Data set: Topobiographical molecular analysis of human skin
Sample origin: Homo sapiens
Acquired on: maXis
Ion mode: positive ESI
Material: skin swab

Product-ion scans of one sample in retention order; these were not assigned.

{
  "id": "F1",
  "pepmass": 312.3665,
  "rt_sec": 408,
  "mass_to_charge": [109.1046, 110.1058, 125.0619, 125.0930, 135.1178, 136.1193, 147.1217, 149.0204, 149.0606, 151.1174, 153.0887, 155.1100, 161.1322, 163.1549, 181.1558, 189.1877, 195.1432, 196.0191, 199.1546, 215.1880, 239.2354, 240.2478, 257.2270, 271.2621, 275.1891, 275.2551, 289.0058, 293.2441, 295.2240, 296.2497, 297.2490, 300.9804, 310.3407, 312.3628],
  "rel": [1, 1, 1, 1, 1, 1, 1, 1, 3, 1, 1, 1, 1, 1, 1, 1, 1, 1, 1, 1, 1, 1, 1, 1, 1, 1, 1, 1, 1, 1, 1, 1, 1, 100]
}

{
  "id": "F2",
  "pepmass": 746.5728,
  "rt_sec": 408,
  "mass_to_charge": [119.0528, 133.0862, 134.1203, 143.0860, 160.1067, 177.1126, 221.1402, 227.1227, 231.1917, 267.1844, 281.2644, 283.2614, 284.2685, 286.2813, 315.2910, 316.2337, 503.3019, 510.3304, 547.3350, 548.3340, 636.7505, 640.0659, 641.3995, 662.7162, 681.0775, 729.5386, 730.4810, 730.5431, 738.9833, 739.4854, 739.9929, 741.4678, 741.9728, 743.5461, 744.4536, 746.5620],
  "rel": [3, 5, 3, 3, 3, 5, 3, 4, 3, 3, 3, 12, 5, 3, 4, 3, 4, 3, 9, 4, 3, 3, 3, 3, 3, 13, 3, 6, 6, 4, 5, 5, 5, 3, 3, 100]
}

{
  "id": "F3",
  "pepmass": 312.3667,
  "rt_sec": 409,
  "mass_to_charge": [105.0337, 105.0683, 106.0733, 107.0852, 124.9909, 135.0430, 149.0615, 161.0945, 170.1874, 175.1510, 187.1533, 189.2452, 192.0259, 196.0108, 212.2324, 222.1438, 230.0235, 233.1920, 235.2177, 236.2139, 251.2302, 277.9700, 293.1884, 293.2122, 297.2516, 310.3024, 310.3444, 310.6913, 312.3630],
  "rel": [1, 1, 1, 1, 1, 1, 2, 2, 1, 1, 1, 1, 1, 1, 1, 1, 1, 1, 1, 1, 1, 1, 1, 1, 1, 1, 1, 1, 100]
}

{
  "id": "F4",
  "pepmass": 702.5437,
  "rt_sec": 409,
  "mass_to_charge": [105.0296, 121.0745, 133.0890, 149.1346, 175.0957, 177.1098, 199.1295, 205.0049, 222.0253, 223.1435, 281.2480, 283.2662, 300.1982, 309.1897, 310.1151, 310.1903, 337.1136, 361.2024, 365.1442, 415.2614, 432.3171, 456.7826, 459.2785, 466.3932, 481.2321, 503.3104, 563.4621, 685.5085, 686.4379, 686.5175, 687.5167, 694.8918, 694.9593, 697.4402, 700.5114, 702.5361],
  "rel": [2, 2, 5, 2, 2, 3, 2, 2, 3, 2, 4, 8, 2, 3, 3, 3, 2, 5, 3, 3, 2, 2, 2, 2, 2, 6, 2, 16, 4, 5, 2, 3, 5, 3, 3, 100]
}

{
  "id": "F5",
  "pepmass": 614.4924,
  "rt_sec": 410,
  "mass_to_charge": [133.0861, 134.0882, 135.1066, 177.1138, 178.1147, 179.1280, 221.1413, 231.1254, 233.0669, 262.1455, 265.1623, 266.1749, 271.2033, 271.2670, 283.2696, 294.2208, 309.1949, 309.2766, 311.1981, 315.2852, 317.3003, 371.2308, 415.2549, 416.2578, 421.3497, 509.4105, 531.3878, 578.3256, 597.4567, 598.4600, 599.4609, 606.9567, 611.0977, 612.4262, 612.4716, 614.4836],
  "rel": [18, 2, 2, 6, 4, 2, 5, 3, 3, 3, 6, 3, 5, 7, 4, 2, 2, 3, 2, 6, 4, 4, 29, 9, 2, 3, 3, 3, 41, 11, 3, 3, 3, 9, 2, 100]
}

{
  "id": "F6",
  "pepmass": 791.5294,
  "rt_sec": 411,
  "mass_to_charge": [133.0872, 134.0905, 177.1110, 281.0912, 283.2646, 284.2681, 310.2744, 375.1826, 391.1965, 415.2025, 415.2430, 442.3076, 450.2540, 478.5363, 481.2578, 507.2769, 519.2941, 566.3446, 650.8046, 672.8533, 691.3692, 753.4425, 755.9058, 772.6307, 783.0193, 785.5038, 789.4437, 789.5046, 791.5225],
  "rel": [35, 11, 11, 10, 100, 18, 11, 10, 9, 10, 10, 9, 9, 10, 15, 9, 9, 10, 10, 9, 11, 9, 9, 10, 9, 27, 15, 11, 88]
}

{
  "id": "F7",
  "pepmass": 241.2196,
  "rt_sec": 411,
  "mass_to_charge": [95.0866, 97.0674, 97.1018, 98.1067, 100.0835, 107.0866, 109.1011, 111.0793, 111.1155, 115.0726, 121.1012, 123.1186, 124.1166, 125.0957, 125.1318, 127.1147, 131.0019, 135.1158, 136.1225, 139.1131, 140.1382, 143.1455, 149.1316, 150.1353, 153.1283, 157.1300, 157.1604, 163.1514, 167.1434, 171.1341, 199.0636, 205.1252, 205.1951, 206.1982, 207.2050, 223.2064],
  "rel": [12, 10, 15, 6, 6, 14, 31, 13, 10, 10, 28, 23, 6, 14, 10, 7, 8, 33, 11, 29, 6, 7, 55, 10, 24, 6, 16, 12, 18, 11, 6, 7, 100, 28, 6, 40]
}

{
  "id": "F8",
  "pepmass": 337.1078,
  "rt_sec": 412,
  "mass_to_charge": [98.9723, 116.9924, 127.1113, 145.0021, 167.0070, 213.1514, 214.0219, 215.0335, 217.0412, 247.0314, 256.0937, 297.1375, 297.1694, 298.1451, 299.2619, 300.2633, 313.1406, 315.1580, 335.2150, 337.1064],
  "rel": [6, 7, 7, 6, 6, 7, 7, 6, 6, 7, 7, 4, 11, 6, 9, 5, 6, 5, 7, 100]
}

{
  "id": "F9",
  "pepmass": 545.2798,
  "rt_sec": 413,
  "mass_to_charge": [89.0596, 101.0640, 123.0447, 133.0861, 142.9371, 149.0607, 151.0367, 161.1398, 177.0584, 186.1428, 195.0711, 200.0957, 211.1388, 213.1049, 217.1260, 239.0865, 241.1052, 241.1886, 245.1458, 247.1220, 265.1035, 265.2576, 266.2591, 283.2640, 286.1900, 291.2747, 297.1734, 329.2081, 331.2171, 377.2581, 403.1818, 426.3203, 441.3240, 465.3256, 543.3302, 545.2719],
  "rel": [2, 2, 4, 2, 6, 2, 2, 2, 2, 2, 2, 2, 1, 1, 2, 1, 2, 2, 2, 2, 2, 2, 2, 6, 3, 2, 3, 2, 2, 2, 2, 2, 4, 3, 2, 100]
}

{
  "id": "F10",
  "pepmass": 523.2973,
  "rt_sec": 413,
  "mass_to_charge": [97.0670, 109.1025, 133.0849, 143.1080, 145.1232, 177.1149, 189.1612, 209.1474, 221.1413, 239.1501, 271.2640, 283.2724, 315.2845, 327.2018, 328.2064, 377.3278, 407.3000, 422.3516, 443.3319, 444.3376, 445.3378, 490.3680, 509.4039, 510.4028, 520.3804, 521.3527],
  "rel": [3, 5, 18, 4, 10, 10, 4, 4, 12, 4, 10, 4, 5, 42, 4, 4, 4, 4, 100, 24, 5, 3, 72, 12, 3, 3]
}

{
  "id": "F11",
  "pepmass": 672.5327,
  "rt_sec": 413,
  "mass_to_charge": [105.0540, 115.1130, 117.0915, 146.0285, 150.0561, 152.0622, 165.0830, 173.1531, 174.1629, 175.1368, 177.1124, 189.0445, 199.0929, 209.1071, 231.1971, 232.1986, 235.0864, 239.1489, 242.1869, 243.1501, 249.0667, 249.1294, 249.2046, 261.1002, 265.1637, 281.2477, 283.2619, 289.2372, 309.2857, 310.2901, 347.2788, 349.2582, 382.1771, 655.4952, 656.5070, 672.5251],
  "rel": [5, 17, 6, 6, 5, 7, 7, 28, 7, 7, 11, 6, 6, 7, 16, 7, 6, 6, 6, 11, 7, 7, 6, 6, 6, 6, 14, 12, 8, 12, 10, 7, 6, 23, 7, 100]
}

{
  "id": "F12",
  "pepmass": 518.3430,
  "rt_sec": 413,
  "mass_to_charge": [117.0891, 125.0972, 133.0840, 145.1217, 146.1127, 152.0475, 163.0762, 167.0712, 173.0758, 175.1336, 177.0954, 183.2114, 193.1183, 233.0758, 258.1754, 265.1702, 271.2667, 272.2634, 283.1615, 283.2585, 326.1292, 332.1418, 333.3059, 351.1385, 421.3518, 422.3548, 423.3550, 438.3772, 439.3849, 440.3967, 443.3289, 456.3023, 483.3669, 502.3138, 515.2829, 515.3644],
  "rel": [5, 5, 5, 9, 6, 6, 5, 5, 6, 6, 5, 6, 6, 5, 5, 5, 8, 5, 5, 7, 6, 6, 6, 5, 100, 37, 5, 55, 12, 8, 6, 5, 5, 5, 5, 5]
}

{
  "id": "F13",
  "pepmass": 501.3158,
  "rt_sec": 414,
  "mass_to_charge": [105.0356, 107.0893, 111.0843, 111.1220, 113.1282, 124.9863, 131.9876, 133.0848, 150.1072, 177.1161, 221.1416, 227.2346, 233.0788, 233.1274, 239.1486, 239.2381, 241.1485, 247.0863, 251.1796, 271.2658, 275.1529, 281.2396, 283.2652, 289.1680, 298.1622, 377.3257, 421.3523, 422.3551, 423.3613, 443.2905, 453.2920, 465.2257, 474.1923, 487.3702, 498.3701, 499.3787],
  "rel": [7, 7, 7, 7, 8, 9, 7, 19, 9, 15, 11, 11, 7, 8, 34, 7, 7, 7, 7, 13, 8, 7, 13, 9, 7, 8, 100, 29, 10, 8, 7, 7, 7, 8, 9, 10]
}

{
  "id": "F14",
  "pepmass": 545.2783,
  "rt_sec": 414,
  "mass_to_charge": [107.0502, 117.0375, 133.0849, 142.9390, 143.1027, 149.0532, 151.0352, 165.0907, 174.1000, 193.1929, 201.1291, 216.1486, 227.1287, 239.0874, 245.1663, 262.9829, 275.2057, 281.2499, 283.1782, 283.2701, 284.1895, 287.1970, 291.1594, 312.2173, 329.2054, 334.2491, 349.1891, 397.2826, 397.8065, 441.3175, 466.4080, 484.3568, 508.3951, 543.2449, 543.4048, 545.2725],
  "rel": [2, 3, 3, 13, 3, 2, 3, 2, 3, 3, 2, 2, 3, 2, 3, 2, 3, 3, 4, 2, 2, 2, 2, 3, 3, 2, 2, 3, 3, 4, 6, 3, 2, 3, 3, 100]
}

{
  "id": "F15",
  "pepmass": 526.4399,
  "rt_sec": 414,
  "mass_to_charge": [109.1025, 133.0863, 143.1070, 147.1165, 170.1173, 177.1147, 183.2150, 184.8863, 191.1040, 221.1388, 227.2002, 233.1780, 245.1289, 272.1961, 275.2068, 288.1884, 315.2934, 327.2015, 328.2059, 330.1845, 337.2704, 413.2676, 414.2670, 421.3284, 421.3524, 443.2849, 443.3334, 444.3359, 445.3385, 446.3506, 455.3091, 465.4059, 509.4067, 510.4034, 511.3550, 511.4071],
  "rel": [4, 9, 14, 4, 4, 7, 6, 4, 3, 6, 7, 3, 4, 3, 3, 4, 7, 53, 5, 4, 3, 7, 5, 3, 5, 5, 100, 56, 12, 3, 5, 3, 62, 8, 5, 7]
}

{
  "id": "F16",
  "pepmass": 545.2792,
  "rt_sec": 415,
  "mass_to_charge": [124.0855, 133.0844, 142.9386, 144.9432, 166.0884, 187.0988, 206.1192, 221.0752, 229.1436, 233.1547, 245.1787, 253.1496, 271.7108, 313.2052, 314.2934, 320.1857, 329.2049, 361.2429, 368.1910, 376.7242, 387.2475, 413.2937, 414.2948, 415.2711, 441.3123, 442.3125, 447.2591, 451.4947, 451.9553, 465.3129, 466.4165, 504.9640, 507.4914, 543.3387, 543.3630, 545.2726],
  "rel": [3, 7, 6, 3, 2, 2, 2, 2, 2, 3, 3, 2, 3, 2, 2, 2, 3, 2, 2, 2, 3, 3, 2, 2, 4, 3, 2, 2, 2, 4, 7, 3, 3, 3, 3, 100]
}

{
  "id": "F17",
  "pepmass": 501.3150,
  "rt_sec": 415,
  "mass_to_charge": [114.1349, 120.0571, 133.0871, 139.1149, 165.0344, 177.1129, 179.1092, 189.1084, 191.0105, 209.1099, 221.1390, 239.1500, 240.1496, 241.1559, 245.0199, 248.2358, 264.0673, 271.1966, 271.2641, 345.2362, 355.1623, 366.1719, 377.3211, 398.2705, 415.1738, 421.3542, 421.9068, 422.3542, 422.4567, 423.3573, 427.2719, 441.3336, 481.3259, 498.2937, 498.4002, 499.3752],
  "rel": [4, 5, 21, 5, 4, 16, 4, 4, 4, 5, 13, 20, 5, 4, 4, 5, 4, 4, 13, 5, 5, 4, 7, 4, 4, 100, 4, 16, 5, 5, 5, 4, 4, 4, 5, 9]
}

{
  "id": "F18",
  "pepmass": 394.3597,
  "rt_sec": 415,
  "mass_to_charge": [91.0557, 95.0599, 125.1375, 127.1493, 133.0855, 134.0884, 142.1719, 149.1320, 151.0979, 175.1035, 177.1122, 183.2131, 195.1229, 196.1273, 233.0454, 263.2344, 285.1857, 291.2374, 315.2863, 330.1989, 331.1750, 334.3011, 371.1420, 377.3264, 378.3304, 379.3397],
  "rel": [4, 3, 4, 7, 34, 7, 4, 4, 5, 3, 9, 6, 100, 7, 3, 3, 3, 4, 3, 4, 4, 4, 4, 70, 11, 4]
}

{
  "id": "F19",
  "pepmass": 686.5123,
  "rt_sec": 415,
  "mass_to_charge": [107.0872, 109.1067, 133.0866, 135.0798, 135.1029, 143.0860, 146.0934, 152.8576, 177.1133, 203.1274, 221.1300, 227.1240, 237.9207, 255.2327, 256.2363, 265.1651, 281.2343, 283.2597, 309.2773, 311.3011, 337.1015, 364.1887, 365.1415, 375.1976, 415.2346, 459.2815, 481.3626, 491.3813, 499.3283, 669.4807, 670.4792, 671.4827, 675.4164, 675.9382, 684.4819, 686.5047],
  "rel": [5, 4, 4, 4, 4, 4, 5, 4, 10, 4, 4, 4, 4, 98, 20, 4, 4, 8, 5, 4, 6, 4, 13, 4, 6, 4, 5, 4, 4, 21, 7, 6, 6, 6, 6, 100]
}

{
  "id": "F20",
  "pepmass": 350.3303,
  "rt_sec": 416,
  "mass_to_charge": [107.0687, 113.1388, 115.0863, 123.1153, 133.0871, 134.0893, 135.1191, 137.1302, 141.1686, 142.9410, 149.1321, 151.0971, 152.0988, 152.1996, 153.0346, 153.1015, 165.1315, 184.2176, 187.1451, 207.1465, 213.1282, 224.9796, 262.8862, 269.2325, 271.2603, 289.2213, 295.2070, 295.2548, 331.2605, 332.2664, 333.2988, 334.3018, 335.2999, 341.2032, 348.2573, 348.2879],
  "rel": [6, 4, 4, 4, 12, 4, 4, 4, 4, 4, 3, 100, 10, 4, 4, 7, 4, 4, 4, 4, 3, 5, 3, 4, 6, 4, 5, 4, 9, 9, 34, 5, 4, 4, 10, 8]
}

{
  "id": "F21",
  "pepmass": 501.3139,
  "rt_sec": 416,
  "mass_to_charge": [97.1003, 128.0680, 129.0892, 131.0050, 133.0938, 135.0752, 155.1150, 168.0672, 171.1031, 175.1330, 190.1159, 218.1995, 238.1262, 239.1498, 251.1891, 258.9939, 271.2621, 272.2640, 283.2485, 285.2395, 306.9841, 309.2420, 311.2906, 355.3385, 397.1649, 403.7289, 415.1815, 420.7627, 421.3542, 422.3577, 423.3553, 433.2042, 440.2025, 480.2423, 498.3594, 498.4758],
  "rel": [7, 7, 6, 6, 21, 6, 7, 6, 7, 8, 9, 7, 7, 29, 7, 6, 6, 6, 6, 7, 7, 8, 8, 6, 13, 7, 8, 6, 100, 18, 6, 9, 13, 8, 10, 7]
}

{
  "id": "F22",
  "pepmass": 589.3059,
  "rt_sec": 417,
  "mass_to_charge": [102.0718, 115.1097, 133.0872, 142.9413, 142.9600, 195.0601, 195.1278, 199.1293, 237.0699, 239.0839, 265.0988, 265.1442, 265.1765, 266.1111, 287.1487, 289.2087, 309.2772, 317.1715, 360.2459, 377.2591, 398.3062, 421.2943, 422.9308, 425.3216, 465.3128, 469.3484, 469.7607, 470.3544, 485.3414, 509.3436, 510.3381, 510.4379, 542.6147, 569.3811, 582.0747, 589.2997],
  "rel": [1, 1, 1, 2, 1, 4, 1, 1, 1, 1, 1, 1, 1, 1, 1, 2, 1, 1, 1, 1, 1, 1, 1, 1, 1, 3, 1, 2, 3, 2, 1, 2, 1, 1, 1, 100]
}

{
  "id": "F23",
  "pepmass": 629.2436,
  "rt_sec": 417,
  "mass_to_charge": [103.0543, 105.0382, 125.0952, 163.0775, 164.0831, 175.0903, 189.0474, 192.9553, 195.0627, 217.0380, 221.1402, 222.8019, 255.1241, 255.2335, 256.2418, 257.2306, 261.1098, 262.1151, 299.2239, 309.2780, 312.1048, 317.1831, 331.0194, 337.1169, 381.3379, 399.7637, 466.3026, 487.3594, 513.3766, 547.3622, 548.2655, 553.4050, 604.9056, 611.4677, 627.4507, 629.2362],
  "rel": [9, 10, 9, 15, 10, 8, 18, 9, 9, 10, 10, 9, 9, 16, 9, 15, 9, 15, 9, 15, 9, 9, 10, 10, 9, 9, 9, 19, 18, 11, 9, 9, 9, 10, 10, 100]
}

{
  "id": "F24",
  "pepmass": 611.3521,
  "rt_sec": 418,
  "mass_to_charge": [133.0854, 415.2596, 487.3591, 488.3628, 531.3870, 532.3909, 533.3909, 597.4557],
  "rel": [3, 3, 27, 6, 100, 32, 9, 7]
}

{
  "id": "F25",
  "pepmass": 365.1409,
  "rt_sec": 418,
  "mass_to_charge": [105.0661, 119.0722, 119.0866, 130.0123, 130.9980, 142.9385, 151.0977, 152.0633, 167.0402, 179.0079, 183.0444, 183.0686, 202.0548, 203.1811, 205.1184, 215.0288, 229.2849, 243.0978, 249.1919, 250.0840, 251.0466, 252.0518, 253.0482, 261.1257, 269.1115, 285.1336, 290.1118, 303.1451, 320.1570, 321.1596, 323.2073, 339.1663, 343.1703, 346.1674, 362.2912, 363.2632],
  "rel": [10, 12, 14, 11, 11, 22, 11, 15, 10, 10, 11, 10, 11, 12, 10, 20, 10, 10, 10, 10, 100, 23, 10, 12, 10, 20, 10, 28, 10, 25, 11, 29, 10, 12, 11, 12]
}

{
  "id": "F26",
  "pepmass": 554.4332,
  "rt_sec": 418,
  "mass_to_charge": [114.9774, 131.9486, 133.0846, 171.0025, 177.0132, 177.1126, 183.2058, 196.9943, 197.2093, 206.9906, 221.1344, 233.0999, 255.2322, 256.2326, 257.2376, 259.1566, 265.1576, 269.1082, 282.1284, 283.1307, 284.1270, 301.2665, 303.1882, 327.2068, 357.1994, 364.7729, 371.2249, 529.3419, 534.3976, 537.3975, 539.4328, 546.3657, 547.3631, 552.3477, 552.4031, 554.4268],
  "rel": [5, 4, 14, 4, 4, 11, 5, 4, 5, 4, 4, 4, 100, 29, 4, 4, 4, 5, 13, 6, 5, 4, 5, 8, 4, 5, 7, 5, 4, 37, 5, 7, 8, 7, 5, 30]
}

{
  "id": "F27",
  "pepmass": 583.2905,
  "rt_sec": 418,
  "mass_to_charge": [94.9126, 103.0745, 121.0655, 125.0929, 133.0824, 145.0163, 145.0953, 161.1018, 173.0965, 173.1508, 189.0416, 207.0552, 212.1538, 235.2112, 239.1735, 255.2299, 256.2397, 257.1819, 257.2368, 279.2472, 283.1813, 283.2080, 285.1653, 299.8465, 301.2031, 309.2719, 311.2833, 313.2735, 315.1890, 327.2151, 345.2296, 460.8317, 503.3337, 504.3373, 567.4467, 581.3778],
  "rel": [39, 50, 43, 41, 37, 63, 75, 39, 41, 39, 41, 70, 50, 37, 64, 89, 54, 46, 39, 43, 37, 37, 61, 45, 79, 41, 39, 57, 37, 50, 70, 37, 100, 64, 46, 73]
}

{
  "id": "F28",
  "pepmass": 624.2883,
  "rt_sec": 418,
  "mass_to_charge": [105.0331, 111.1156, 128.0138, 163.0754, 164.0774, 166.0806, 176.1388, 189.0406, 204.9419, 221.1177, 227.1974, 233.0740, 233.1090, 233.1758, 251.0742, 251.1415, 255.2300, 259.2176, 265.1602, 301.2010, 307.1859, 345.2322, 369.1315, 371.2413, 389.2637, 418.4653, 427.1755, 487.3572, 503.3347, 530.3150, 539.2897, 547.3533, 621.3829, 621.4373, 622.0256, 622.4426],
  "rel": [52, 7, 6, 100, 15, 8, 6, 10, 7, 36, 6, 7, 9, 6, 8, 6, 10, 6, 6, 6, 6, 6, 11, 6, 7, 6, 13, 19, 6, 6, 6, 12, 9, 7, 6, 6]
}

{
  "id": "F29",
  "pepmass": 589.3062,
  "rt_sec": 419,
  "mass_to_charge": [133.0856, 134.0874, 135.0798, 142.9379, 151.0315, 177.1105, 195.0605, 221.1368, 229.2150, 239.0863, 271.2646, 282.1261, 287.1423, 303.1855, 309.1316, 309.2865, 315.2915, 327.2005, 333.2320, 371.3001, 377.2618, 399.2313, 421.2910, 425.3150, 469.3492, 485.3509, 486.3436, 509.3457, 509.4038, 510.4142, 528.3457, 546.3566, 551.3596, 569.3754, 587.3484, 589.2995],
  "rel": [1, 1, 1, 1, 1, 1, 1, 1, 1, 2, 2, 1, 1, 1, 1, 1, 1, 3, 1, 2, 1, 1, 1, 2, 4, 1, 1, 1, 11, 2, 1, 2, 2, 2, 1, 100]
}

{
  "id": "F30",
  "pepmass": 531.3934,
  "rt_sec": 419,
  "mass_to_charge": [123.0447, 142.0605, 151.0734, 165.0702, 166.0910, 178.1155, 193.0879, 210.1981, 217.1640, 221.1403, 245.1258, 269.2553, 274.1545, 285.1320, 285.1813, 286.2141, 303.1793, 313.2137, 314.2121, 315.2171, 365.1835, 371.2482, 372.2745, 382.2859, 387.2425, 397.2787, 402.2122, 439.2769, 455.3034, 468.3227, 505.1786, 512.4231, 514.3716, 528.4250, 529.3504, 531.3862],
  "rel": [2, 2, 2, 2, 2, 2, 2, 3, 2, 2, 2, 2, 2, 2, 3, 2, 3, 4, 3, 2, 2, 2, 2, 2, 2, 3, 2, 3, 3, 2, 2, 2, 3, 2, 13, 100]
}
